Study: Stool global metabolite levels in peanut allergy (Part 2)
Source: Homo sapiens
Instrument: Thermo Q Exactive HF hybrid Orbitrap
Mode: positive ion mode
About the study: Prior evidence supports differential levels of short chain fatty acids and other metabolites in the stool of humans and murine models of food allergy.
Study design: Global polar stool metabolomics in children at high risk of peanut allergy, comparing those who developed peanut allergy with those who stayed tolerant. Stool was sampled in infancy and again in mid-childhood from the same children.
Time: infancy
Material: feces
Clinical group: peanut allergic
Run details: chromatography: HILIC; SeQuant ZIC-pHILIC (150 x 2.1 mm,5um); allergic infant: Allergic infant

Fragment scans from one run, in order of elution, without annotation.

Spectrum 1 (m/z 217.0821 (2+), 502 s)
VERY STRONG (70-100%): 116.071. STRONG (30-70%): 70.066 74.061 84.045 106.050. MEDIUM (10-30%): 56.050 60.045 199.107 217.083. WEAK (0-10%): 57.034 88.040 116.035 126.055 154.050 171.076 199.072 200.075.

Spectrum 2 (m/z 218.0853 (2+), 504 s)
VERY STRONG (70-100%): 106.050 116.071 117.074. STRONG (30-70%): 70.066 74.061 84.045 85.048 107.054. MEDIUM (10-30%): 56.050 60.045 71.069 75.064 172.080 200.075 200.111 218.085. WEAK (0-10%): 57.054 61.049 126.055 127.059 159.076 172.097.

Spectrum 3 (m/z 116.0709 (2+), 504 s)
VERY STRONG (70-100%): 70.066. STRONG (30-70%): 116.071.

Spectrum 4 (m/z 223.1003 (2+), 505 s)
VERY STRONG (70-100%): 139.059 187.079 205.090. STRONG (30-70%): 127.058 145.069 169.069. MEDIUM (10-30%): 60.045 84.045 85.048 96.045 97.049 126.055 138.055 144.066. WEAK (0-10%): 61.049 70.038 78.806 98.032 98.061 99.064 121.782 218.291.

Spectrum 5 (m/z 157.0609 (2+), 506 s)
VERY STRONG (70-100%): 111.056 157.061. MEDIUM (10-30%): 82.053 83.061.

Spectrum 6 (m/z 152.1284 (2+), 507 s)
VERY STRONG (70-100%): 56.050 59.050 106.049. STRONG (30-70%): 63.007 135.027. MEDIUM (10-30%): 73.066 102.055 117.091 135.102. WEAK (0-10%): 61.012 70.695 74.024 74.061 82.593 82.619 86.410 86.416 89.023 89.060 94.839 104.053 134.060.

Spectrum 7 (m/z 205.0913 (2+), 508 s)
VERY STRONG (70-100%): 188.071. MEDIUM (10-30%): 118.065 146.060. WEAK (0-10%): 91.055 115.055 117.057 127.059 130.065 132.081 139.059 142.065 143.073 144.081 145.069 159.092 170.060 187.080.

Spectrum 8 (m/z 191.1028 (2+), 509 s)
VERY STRONG (70-100%): 120.066. STRONG (30-70%): 74.061. MEDIUM (10-30%): 56.050 102.055 104.053 130.050 133.032 150.058 173.092 191.103. WEAK (0-10%): 61.012 75.601 78.925 78.943 78.949 86.272 86.281 86.359 109.808 121.782 132.124 145.097.

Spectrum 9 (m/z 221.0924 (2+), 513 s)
VERY STRONG (70-100%): 175.087. STRONG (30-70%): 130.065. MEDIUM (10-30%): 74.061 132.045 157.076 158.060 221.092. WEAK (0-10%): 56.050 103.055 104.050 120.066 186.055 203.081 203.103 204.066.

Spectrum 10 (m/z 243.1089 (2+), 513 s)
VERY STRONG (70-100%): 209.056 226.082. STRONG (30-70%): 84.045. MEDIUM (10-30%): 139.050 181.061. WEAK (0-10%): 56.050 70.030 70.066 85.040 111.056 136.040 167.045 198.088 243.107.

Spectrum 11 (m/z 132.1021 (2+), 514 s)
VERY STRONG (70-100%): 86.097. MEDIUM (10-30%): 69.071. WEAK (0-10%): 132.102.

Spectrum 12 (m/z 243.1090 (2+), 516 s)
VERY STRONG (70-100%): 209.056 226.082. STRONG (30-70%): 84.045. MEDIUM (10-30%): 139.050 181.061. WEAK (0-10%): 56.050 70.030 85.040 87.056 98.024 111.056 136.040 167.044 198.088 243.107.

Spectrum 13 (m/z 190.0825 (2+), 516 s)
VERY STRONG (70-100%): 131.045. STRONG (30-70%): 85.040 101.071. MEDIUM (10-30%): 59.061 130.050 147.076 173.056. WEAK (0-10%): 84.045 88.040 145.061.

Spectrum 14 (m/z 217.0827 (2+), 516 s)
VERY STRONG (70-100%): 116.071. STRONG (30-70%): 70.066 74.061. MEDIUM (10-30%): 56.050 84.045 106.050 199.108. WEAK (0-10%): 57.034 60.045 114.055 126.056 171.077 199.072 217.084.

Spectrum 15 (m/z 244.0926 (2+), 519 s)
VERY STRONG (70-100%): 112.051. STRONG (30-70%): 84.045 169.061 226.119. MEDIUM (10-30%): 70.066 76.040 83.061 116.071 133.061 210.059 226.068 227.106. WEAK (0-10%): 56.050 85.048 95.025 99.056 127.051 141.066 181.098 227.084.

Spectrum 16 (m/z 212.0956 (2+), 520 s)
VERY STRONG (70-100%): 212.095. WEAK (0-10%): 58.066 59.050 70.066 72.082 88.076 90.092 123.011 125.071 151.048 168.069 169.059 195.077.

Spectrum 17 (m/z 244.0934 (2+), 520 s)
VERY STRONG (70-100%): 112.051. STRONG (30-70%): 84.045 169.061 226.119 227.105. MEDIUM (10-30%): 70.066 76.040 83.061 116.071 133.061 210.059 226.067. WEAK (0-10%): 56.050 85.048 95.025 99.056 127.087 141.066 181.097 182.064 227.084.

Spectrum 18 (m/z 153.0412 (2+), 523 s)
VERY STRONG (70-100%): 153.041. STRONG (30-70%): 110.035. WEAK (0-10%): 55.030 77.939 78.757 78.762 78.779 78.873 81.009 82.041 82.299 82.322 86.039 86.078 86.084 86.104 86.360 104.189 107.875 128.046 132.140 136.014.

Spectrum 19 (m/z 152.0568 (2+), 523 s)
VERY STRONG (70-100%): 152.057. MEDIUM (10-30%): 59.050 110.035 135.030. WEAK (0-10%): 55.030 56.050 63.007 73.066 82.041 106.049 107.036 109.051 117.091 128.046 134.046 134.060 135.102.

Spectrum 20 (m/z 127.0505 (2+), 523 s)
VERY STRONG (70-100%): 81.045. MEDIUM (10-30%): 127.050.

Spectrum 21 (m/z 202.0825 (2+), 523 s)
VERY STRONG (70-100%): 185.056. MEDIUM (10-30%): 85.040 143.045. WEAK (0-10%): 70.029 86.097 115.051 202.084.

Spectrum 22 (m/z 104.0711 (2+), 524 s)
VERY STRONG (70-100%): 58.066. MEDIUM (10-30%): 104.071. WEAK (0-10%): 61.011 86.061.

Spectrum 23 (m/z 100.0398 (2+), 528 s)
VERY STRONG (70-100%): 72.045. STRONG (30-70%): 100.040. WEAK (0-10%): 55.019 82.029.

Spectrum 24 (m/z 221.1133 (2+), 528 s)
VERY STRONG (70-100%): 175.087. STRONG (30-70%): 74.061 130.065. MEDIUM (10-30%): 56.050 120.066 132.044 158.060 203.103. WEAK (0-10%): 104.050 157.076 159.077 203.082 204.066 221.114.

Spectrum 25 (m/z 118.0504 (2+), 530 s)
VERY STRONG (70-100%): 72.082. MEDIUM (10-30%): 55.055 100.040. WEAK (0-10%): 72.045 101.024.

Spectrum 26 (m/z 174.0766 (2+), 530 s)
VERY STRONG (70-100%): 128.071. MEDIUM (10-30%): 100.076 174.077. WEAK (0-10%): 70.066 71.050 76.054 79.397 79.441 82.066 84.081 110.060 117.074 128.107 144.066 156.065.

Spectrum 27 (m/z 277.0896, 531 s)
VERY STRONG (70-100%): 277.090. WEAK (0-10%): 223.144.

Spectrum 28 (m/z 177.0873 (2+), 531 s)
VERY STRONG (70-100%): 71.050. STRONG (30-70%): 70.066 131.081. MEDIUM (10-30%): 114.055 134.081 160.061 177.087. WEAK (0-10%): 54.121 75.450 78.665 78.716 78.800 78.846 82.251 82.303 82.341 86.085 86.124 88.076 90.134 117.055 159.054.

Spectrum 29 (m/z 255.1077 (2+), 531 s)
VERY STRONG (70-100%): 85.029 93.055. STRONG (30-70%): 57.034 75.045. MEDIUM (10-30%): 69.034 97.029 127.039 145.050. WEAK (0-10%): 61.029 78.559 81.034 85.863 109.029 121.040 139.050 163.061.

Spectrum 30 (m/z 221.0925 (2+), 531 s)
VERY STRONG (70-100%): 175.087. STRONG (30-70%): 74.061 130.065. MEDIUM (10-30%): 56.050 120.066 132.045 158.060 203.103 221.092. WEAK (0-10%): 102.056 157.076 159.076 203.081 204.065.
